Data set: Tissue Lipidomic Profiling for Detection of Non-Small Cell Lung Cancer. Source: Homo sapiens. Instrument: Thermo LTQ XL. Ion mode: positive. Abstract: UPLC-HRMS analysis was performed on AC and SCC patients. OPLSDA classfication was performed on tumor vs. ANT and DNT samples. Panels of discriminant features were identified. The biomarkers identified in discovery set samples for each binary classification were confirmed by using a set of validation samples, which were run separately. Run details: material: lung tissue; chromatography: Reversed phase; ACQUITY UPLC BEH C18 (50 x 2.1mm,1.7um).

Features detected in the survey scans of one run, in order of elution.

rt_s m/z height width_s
296 700.571 2.5e6 8
296 453.325 1.7e6 57
296 779.520 1.0e6 7
296 1135.708 8.9e5 11
296 706.558 6.2e5 16
296 653.553 4.8e5 7
297 657.508 2.9e6 21
297 692.546 2.3e6 14
297 443.421 1.2e6 77
297 428.385 1.0e6 50
297 172.206 1.0e6 82
297 134.071 5.0e5 89
298 102.128 3.0e6 91
298 124.087 2.4e6 14
298 821.609 2.1e6 34
298 845.673 1.9e6 11
298 130.159 1.3e6 95
298 526.519 1.3e6 14
298 830.620 1.0e6 5
298 122.071 9.8e5 52
298 896.615 8.0e5 6
298 850.250 7.8e5 8
298 116.144 7.7e5 87
298 195.123 5.8e5 105
299 742.537 5.3e6 17
299 829.675 5.3e6 16
299 607.493 3.3e6 13
299 814.558 3.2e6 17
299 595.489 2.9e6 11
299 737.578 2.5e6 11
299 852.609 2.2e6 14
299 811.602 2.1e6 35
299 825.646 2.1e6 10
299 714.543 1.9e6 8
299 705.554 1.7e6 13
299 659.524 1.7e6 16
299 641.513 1.5e6 31
299 717.553 1.3e6 11
299 736.527 1.3e6 9
299 136.087 9.5e5 69
299 665.547 8.1e5 25
299 125.071 6.5e5 17
299 710.648 5.3e5 9
300 748.523 5.7e6 14
300 747.515 5.6e6 10
300 782.530 5.4e6 8
300 800.542 5.4e6 11
300 772.550 4.8e6 15
300 810.563 3.4e6 9
300 313.273 3.2e6 15
300 812.578 2.2e6 18
300 729.503 2.2e6 12
300 854.625 2.2e6 20
300 711.495 1.9e6 11
300 1175.700 1.8e6 10
300 798.527 1.8e6 11
300 672.540 1.6e6 9
300 786.596 1.4e6 18
300 361.273 1.4e6 16
300 521.512 1.4e6 25
300 763.508 1.3e6 16
300 846.616 1.2e6 17
300 573.487 1.2e6 14
300 311.258 1.2e6 13
300 559.435 1.1e6 9
300 654.530 9.8e5 9
300 817.578 9.1e5 28
300 382.083 8.1e5 6
300 534.488 7.5e5 11
300 712.570 7.4e5 17
300 360.362 6.7e5 26
300 799.631 6.3e5 12
301 713.496 4.1e6 10
301 712.490 3.6e6 9
301 516.369 3.5e6 11
301 716.521 3.4e6 18
301 651.566 3.3e6 16
301 629.475 2.6e6 18
301 502.292 2.4e6 8
301 870.623 1.9e6 10
301 703.454 1.9e6 7
301 691.512 1.8e6 15
301 615.498 1.7e6 15
301 851.595 1.2e6 17
301 732.512 1.2e6 6
301 847.624 1.1e6 13
301 862.627 9.5e5 11
301 681.507 9.4e5 11
304 673.501 4.7e6 33
304 769.499 4.6e6 10
304 569.398 4.3e6 7
304 817.499 4.2e6 8
304 175.119 3.7e6 11
304 655.490 3.4e6 9
304 726.505 3.1e6 9
304 799.515 3.0e6 7
304 633.509 2.8e6 29
304 395.133 2.7e6 9
304 794.504 2.3e6 10
304 743.539 2.2e6 17
